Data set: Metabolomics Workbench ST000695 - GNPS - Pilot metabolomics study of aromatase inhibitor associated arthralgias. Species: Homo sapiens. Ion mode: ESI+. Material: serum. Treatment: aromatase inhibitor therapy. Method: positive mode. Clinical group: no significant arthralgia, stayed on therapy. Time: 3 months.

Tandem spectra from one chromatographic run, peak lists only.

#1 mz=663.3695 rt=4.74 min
184.0723 (999), 185.0736 (169), 186.0752 (169), 605.3126 (102)

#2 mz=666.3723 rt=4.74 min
453.1224 (33), 509.1859 (109), 565.2493 (70), 621.3118 (999), 666.3695 (946)

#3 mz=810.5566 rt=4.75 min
184.0710 (255), 190.1615 (86), 303.2943 (31), 338.3241 (158), 338.3439 (999), 417.1504 (160), 417.2479 (55), 473.3090 (117), 473.3318 (185), 621.2990 (134)

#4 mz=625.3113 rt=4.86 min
224.0560 (281), 456.1312 (532), 457.1348 (414), 509.1853 (406), 512.1937 (908), 513.1960 (959), 565.2440 (999), 565.2642 (296), 569.2529 (356), 569.2778 (673)

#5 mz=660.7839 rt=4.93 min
184.0741 (266), 453.1297 (191), 509.1799 (512), 565.2657 (227), 600.4455 (405), 621.3136 (999), 625.4529 (112), 627.1906 (168), 652.2662 (795), 660.7803 (922)

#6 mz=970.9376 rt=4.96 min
509.1758 (62), 509.1985 (51), 565.2481 (152), 621.3121 (999), 622.3206 (38), 638.3338 (259), 683.2400 (272), 970.9395 (147)

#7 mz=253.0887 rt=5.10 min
59.0629 (425), 88.9389 (45), 114.9533 (31), 116.9677 (650), 134.9792 (57), 195.0359 (999), 253.0899 (125)

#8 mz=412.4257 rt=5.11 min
59.0621 (999), 87.0464 (65), 217.0140 (89), 218.0219 (109), 232.9805 (92), 293.0072 (234), 377.3472 (91), 395.2580 (209), 395.2797 (138), 412.4258 (820)

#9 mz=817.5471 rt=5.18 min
163.1121 (73), 219.1744 (241), 470.2307 (104), 526.2938 (117), 576.2729 (113), 632.3307 (235), 688.3958 (620), 744.4598 (244), 800.5285 (164), 817.5510 (999)

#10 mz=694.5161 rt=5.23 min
184.0681 (28), 448.7842 (57), 474.4695 (80), 492.4719 (84), 492.5006 (36), 579.5161 (48), 579.5386 (70), 654.4238 (44), 664.9763 (117), 694.5215 (999)

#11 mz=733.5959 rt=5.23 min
184.0730 (286), 675.5438 (999), 733.6020 (155)

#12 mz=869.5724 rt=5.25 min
184.0735 (182), 675.5437 (999), 869.5752 (187)

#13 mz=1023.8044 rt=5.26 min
184.0765 (162), 638.4445 (133), 638.4711 (147), 675.5461 (999), 697.5278 (951), 698.5350 (87), 1023.7946 (478)

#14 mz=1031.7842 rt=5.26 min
584.2706 (72), 689.5738 (29), 694.5205 (127), 697.5321 (62), 697.5742 (22), 698.5164 (22), 698.5442 (91), 713.5259 (12), 1000.5618 (26), 1031.7872 (999)

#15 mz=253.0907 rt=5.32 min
59.0626 (444), 116.9678 (686), 134.9784 (60), 195.0361 (999), 253.0906 (97)

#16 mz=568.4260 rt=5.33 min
133.0639 (96), 143.0851 (24), 147.1160 (22), 249.2237 (21), 338.2592 (49), 417.3036 (151), 430.3159 (23), 476.3666 (142), 508.3379 (30), 568.4252 (999)

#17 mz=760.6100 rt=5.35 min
184.0732 (259), 185.0757 (32), 701.5568 (67), 702.5613 (999)

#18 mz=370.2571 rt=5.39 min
118.9204 (29), 136.9296 (24), 162.9473 (173), 180.9565 (25), 222.0217 (28), 262.2518 (117), 325.3300 (43), 353.3419 (55), 361.2518 (223), 370.2588 (999)

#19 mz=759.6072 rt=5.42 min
184.0728 (271), 701.5571 (999)

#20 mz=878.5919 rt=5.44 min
601.5193 (999), 861.5536 (143)

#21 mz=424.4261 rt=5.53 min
59.0629 (722), 162.9458 (136), 239.1487 (219), 355.2506 (333), 364.2591 (999), 364.7601 (153), 373.2658 (62), 394.2737 (69), 407.3366 (59), 424.4296 (291)

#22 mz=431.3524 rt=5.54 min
116.9693 (18), 151.0741 (23), 165.0907 (50), 166.0951 (46), 167.0694 (94), 195.0366 (104), 237.0829 (142), 403.3534 (23), 413.3450 (22), 431.3576 (999)

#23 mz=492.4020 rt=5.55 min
165.0908 (95), 251.0464 (82), 307.1106 (142), 363.1717 (389), 419.2339 (231), 429.3742 (999), 447.3496 (154), 447.3866 (48), 457.3257 (34), 475.2982 (374)

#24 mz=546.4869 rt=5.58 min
100.1130 (834), 195.0395 (49), 449.3762 (262), 529.3732 (447), 546.4934 (999)

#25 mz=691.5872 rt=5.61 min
124.9995 (30), 184.0731 (999), 185.0757 (296), 186.0782 (139)

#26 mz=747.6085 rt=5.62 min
184.0738 (324), 689.5571 (999), 747.6019 (635)

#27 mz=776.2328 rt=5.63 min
184.0738 (451), 341.0154 (178), 355.0702 (399), 371.0972 (246), 429.0897 (235), 519.1456 (181), 593.4498 (589), 717.4434 (811), 754.5659 (134), 776.2322 (999)

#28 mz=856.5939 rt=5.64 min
59.0629 (26), 184.0716 (41), 577.5234 (24), 578.5241 (44), 579.5170 (139), 579.5474 (24), 712.5261 (27), 798.5668 (71), 839.5649 (73), 856.5891 (999)

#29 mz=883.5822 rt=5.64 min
184.0735 (185), 689.5557 (999), 711.5298 (35), 883.5832 (294)

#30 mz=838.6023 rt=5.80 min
184.0733 (113), 780.5535 (999), 838.6092 (215)

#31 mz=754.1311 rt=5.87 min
184.0734 (999), 620.4707 (48), 666.4802 (63), 667.4800 (87), 703.5689 (50), 704.5683 (68), 704.5948 (102), 725.5441 (92), 725.5726 (85), 726.5621 (181)

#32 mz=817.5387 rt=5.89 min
179.1066 (108), 184.0742 (126), 185.0764 (40), 219.1742 (563), 688.4075 (96), 744.4485 (126), 744.4777 (35), 758.5552 (167), 759.5629 (997), 817.5460 (999)

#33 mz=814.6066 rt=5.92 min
184.0734 (129), 756.5531 (999), 814.6014 (182)

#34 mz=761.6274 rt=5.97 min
184.0733 (260), 703.5750 (999), 761.6238 (171)

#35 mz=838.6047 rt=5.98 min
184.0730 (116), 780.5535 (999), 838.6069 (156)

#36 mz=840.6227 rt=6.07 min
184.0730 (151), 782.5686 (999), 840.6143 (203)

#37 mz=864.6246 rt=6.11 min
184.0734 (101), 806.5717 (999), 864.6234 (223)

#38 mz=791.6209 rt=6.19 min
184.0732 (221), 369.3534 (73), 370.3566 (69), 732.5548 (80), 733.5573 (999), 758.5615 (30), 782.5709 (67), 783.5757 (67)

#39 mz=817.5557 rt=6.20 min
184.0732 (368), 185.0748 (30), 645.4834 (166), 769.4824 (174), 806.5711 (999), 807.5737 (244), 808.5791 (261), 809.5799 (260), 810.5854 (142), 811.5945 (46)

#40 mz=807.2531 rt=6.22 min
124.9995 (59), 184.0722 (999), 185.0752 (252), 804.9740 (91)

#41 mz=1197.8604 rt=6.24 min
184.0720 (87), 782.5663 (465), 783.5712 (210), 806.5676 (999), 807.5705 (576), 808.5743 (72)

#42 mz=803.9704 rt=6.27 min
184.0727 (648), 185.0755 (55), 621.4846 (40), 745.4767 (37), 758.5668 (43), 782.5679 (971), 783.5710 (999), 784.5748 (257)

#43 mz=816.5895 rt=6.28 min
184.0725 (219), 758.5676 (999), 782.5668 (103), 783.5722 (95), 807.5704 (45), 808.5788 (41), 816.6013 (313)

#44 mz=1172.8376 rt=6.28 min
184.0723 (85), 758.5671 (247), 759.5728 (61), 780.5507 (79), 782.5672 (999), 783.5724 (98), 804.5506 (145), 805.5464 (75), 806.5696 (183), 1172.8348 (147)

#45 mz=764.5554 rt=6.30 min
184.0726 (35), 579.5337 (113), 623.5026 (999)

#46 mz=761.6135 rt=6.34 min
184.0731 (999), 185.0762 (454), 186.0776 (328), 187.0807 (46), 759.1321 (55)

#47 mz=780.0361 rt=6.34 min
184.0731 (506), 185.0759 (60), 597.4852 (40), 721.4768 (50), 758.5675 (703), 759.5733 (999), 760.5750 (461)

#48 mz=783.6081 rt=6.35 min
124.9997 (59), 184.0728 (999), 185.0760 (403), 781.0562 (119)

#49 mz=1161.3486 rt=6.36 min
184.0727 (107), 758.5670 (999), 759.5721 (201), 780.5532 (78), 781.5594 (66), 782.5697 (851), 783.5671 (98), 804.5572 (53), 806.5673 (272), 1161.3456 (106)

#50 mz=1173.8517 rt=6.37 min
184.0725 (188), 758.5706 (999), 759.5737 (440), 780.5455 (260), 781.5582 (166), 782.5707 (660), 783.5754 (277), 806.5721 (288), 808.5842 (409), 1173.8361 (159)

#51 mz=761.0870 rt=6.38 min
124.9992 (34), 184.0732 (999), 185.0761 (315), 186.0775 (136)

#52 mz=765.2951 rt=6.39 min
184.0721 (38), 579.5330 (202), 580.5391 (238), 623.5027 (136), 624.5071 (999)

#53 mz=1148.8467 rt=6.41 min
184.0721 (80), 721.4769 (35), 758.5695 (999), 759.5744 (199), 780.5464 (447), 781.5536 (198), 782.5691 (244), 1148.8444 (184)

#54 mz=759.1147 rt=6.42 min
86.0977 (40), 125.0000 (82), 184.0730 (999), 185.0758 (166), 756.1315 (40), 757.1286 (40)

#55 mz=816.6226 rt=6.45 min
184.0734 (152), 758.5699 (999), 816.6153 (211)

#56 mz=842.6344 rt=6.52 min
184.0732 (114), 784.5851 (999), 842.6371 (161)

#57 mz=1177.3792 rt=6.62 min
184.0735 (104), 758.5703 (43), 766.5724 (39), 767.5806 (38), 784.5841 (999), 785.5882 (909), 786.5917 (304), 787.5945 (35), 810.5944 (34)

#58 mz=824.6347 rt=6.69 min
184.0732 (189), 766.5750 (999)

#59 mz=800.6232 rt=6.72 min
184.0733 (206), 742.5745 (999), 772.5858 (53), 773.5881 (44), 800.6163 (476)

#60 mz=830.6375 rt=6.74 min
184.0730 (145), 771.4834 (35), 772.5855 (999), 830.6403 (260)

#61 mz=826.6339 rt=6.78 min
184.0732 (120), 768.5862 (999), 826.6420 (254)

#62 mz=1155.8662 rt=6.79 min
184.0720 (192), 757.6216 (860), 758.5670 (238), 758.6052 (113), 760.5837 (999), 761.5890 (242), 768.5995 (207), 782.5668 (196), 794.6006 (105), 1155.8553 (168)

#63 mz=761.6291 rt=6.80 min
86.0976 (39), 124.9996 (88), 184.0722 (999), 184.9610 (53), 185.0752 (387), 497.3419 (37), 759.1443 (176)

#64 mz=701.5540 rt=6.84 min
184.0734 (72), 279.2675 (44), 337.2743 (838), 338.2770 (999), 364.2622 (353), 365.2654 (375), 460.2847 (51), 461.2820 (55), 560.5126 (494), 683.5209 (43)

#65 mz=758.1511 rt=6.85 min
184.0737 (999), 185.0763 (31)

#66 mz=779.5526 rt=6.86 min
184.0732 (77), 478.3294 (42), 504.3429 (73), 596.5325 (29), 607.5693 (49), 638.5527 (30), 651.4461 (37), 720.5240 (46), 760.5829 (193), 779.5623 (999)

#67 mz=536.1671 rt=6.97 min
147.0652 (124), 221.0843 (72), 281.0511 (737), 299.0582 (131), 326.9666 (196), 341.0184 (120), 415.0349 (277), 503.1065 (382), 519.1418 (225), 536.1658 (999)

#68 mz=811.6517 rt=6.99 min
124.9998 (49), 184.0730 (999), 185.0761 (342), 808.9959 (118)

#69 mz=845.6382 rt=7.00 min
184.0730 (111), 786.5992 (72), 787.6038 (999)

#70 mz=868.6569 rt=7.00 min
184.0732 (105), 810.6003 (999), 868.6503 (176)

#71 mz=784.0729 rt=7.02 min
184.0730 (999), 185.0761 (42), 761.5816 (32), 762.5957 (34)

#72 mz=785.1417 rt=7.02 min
184.0727 (999), 185.0758 (89), 760.5847 (77), 761.5736 (34), 782.5636 (90), 783.5743 (73)

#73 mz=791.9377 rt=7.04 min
184.0728 (947), 185.0755 (364), 186.0778 (458), 187.0819 (136), 629.5941 (83), 651.5344 (999), 774.5927 (99), 786.5998 (480), 787.5984 (65), 788.6008 (85)

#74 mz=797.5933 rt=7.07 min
184.0730 (999), 185.0757 (61), 625.5151 (58), 749.5063 (84), 786.6002 (552), 787.6007 (70), 788.6075 (40), 789.6097 (31)

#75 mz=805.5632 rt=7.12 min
184.0728 (72), 502.3299 (71), 506.3589 (57), 603.5296 (33), 663.4355 (21), 747.5977 (88), 760.5842 (16), 786.6009 (155), 787.5947 (33), 805.5719 (999)

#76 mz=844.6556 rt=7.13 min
184.0728 (106), 786.5979 (999), 844.6512 (149)

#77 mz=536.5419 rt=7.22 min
252.2667 (160), 264.2685 (535), 265.2722 (999), 266.2756 (490), 281.0520 (88), 282.2769 (68), 283.2835 (166), 415.0378 (89), 506.5149 (91), 518.5222 (389)

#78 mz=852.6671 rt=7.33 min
184.0729 (131), 794.6044 (999)

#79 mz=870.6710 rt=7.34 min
184.0728 (114), 812.6177 (999)

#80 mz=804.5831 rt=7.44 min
184.0727 (92), 387.2890 (164), 418.3084 (80), 663.5697 (197), 746.6052 (418), 804.5935 (999)

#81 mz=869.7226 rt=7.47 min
184.0733 (155), 811.5971 (34), 811.6689 (999), 869.7197 (135)

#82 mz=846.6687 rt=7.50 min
184.0737 (111), 788.6173 (999), 846.6666 (188)

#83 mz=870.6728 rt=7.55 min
184.0729 (129), 811.5625 (34), 811.6678 (34), 812.6455 (999)

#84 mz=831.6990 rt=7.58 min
184.0737 (337), 773.6549 (710), 831.6976 (999)

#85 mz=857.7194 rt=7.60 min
184.0735 (159), 799.6674 (999)

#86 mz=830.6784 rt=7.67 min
184.0727 (149), 185.0757 (18), 638.5834 (18), 668.6228 (18), 762.5865 (33), 771.4945 (31), 772.6226 (287), 795.6534 (15), 821.6382 (15), 830.6733 (999)

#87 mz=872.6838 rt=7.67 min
184.0723 (136), 814.6317 (999)

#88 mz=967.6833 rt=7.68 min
184.0727 (121), 773.6477 (999), 967.6810 (183)

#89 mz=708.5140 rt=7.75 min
439.2050 (51), 495.2660 (165), 551.3277 (205), 607.3923 (280), 651.2119 (36), 663.4554 (618), 667.2322 (213), 708.5062 (999)

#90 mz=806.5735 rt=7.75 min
184.0727 (116), 385.2754 (18), 386.2735 (16), 421.3267 (18), 623.4868 (19), 665.5775 (34), 747.4969 (23), 748.6193 (202), 750.5623 (18), 806.5723 (999)

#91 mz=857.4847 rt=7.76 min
184.0729 (142), 195.0357 (97), 799.6703 (999), 857.4871 (203)

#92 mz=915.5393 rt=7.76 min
59.0622 (52), 195.0350 (91), 253.0905 (273), 721.5061 (999), 855.5993 (35), 857.4733 (45), 915.5509 (42)

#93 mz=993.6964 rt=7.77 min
184.0733 (123), 799.6664 (999), 933.6346 (42), 993.6933 (226)

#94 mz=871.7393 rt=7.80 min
184.0735 (162), 813.6846 (999), 871.7385 (123)

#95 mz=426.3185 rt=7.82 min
101.0593 (76), 118.9219 (31), 162.9464 (134), 184.0685 (34), 264.2688 (100), 307.2021 (50), 409.2791 (98), 409.2986 (41), 417.3156 (163), 426.3188 (999)

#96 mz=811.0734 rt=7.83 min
184.0733 (413), 626.5681 (116), 626.5909 (139), 627.5870 (693), 750.5769 (166), 751.5768 (999), 752.5610 (52), 786.6269 (46), 787.6735 (84), 808.5895 (132)

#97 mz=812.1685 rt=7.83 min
184.0728 (999), 750.5941 (111), 751.5693 (160), 776.5909 (244), 777.5923 (175), 787.6606 (622), 788.6704 (510), 809.6523 (732), 810.6505 (678), 812.1597 (378)

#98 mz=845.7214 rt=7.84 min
184.0733 (166), 787.6677 (999), 845.7187 (152)

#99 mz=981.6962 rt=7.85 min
184.0726 (133), 787.6677 (999), 981.6943 (193)

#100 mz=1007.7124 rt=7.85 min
184.0731 (118), 813.6841 (999), 1007.7101 (195)
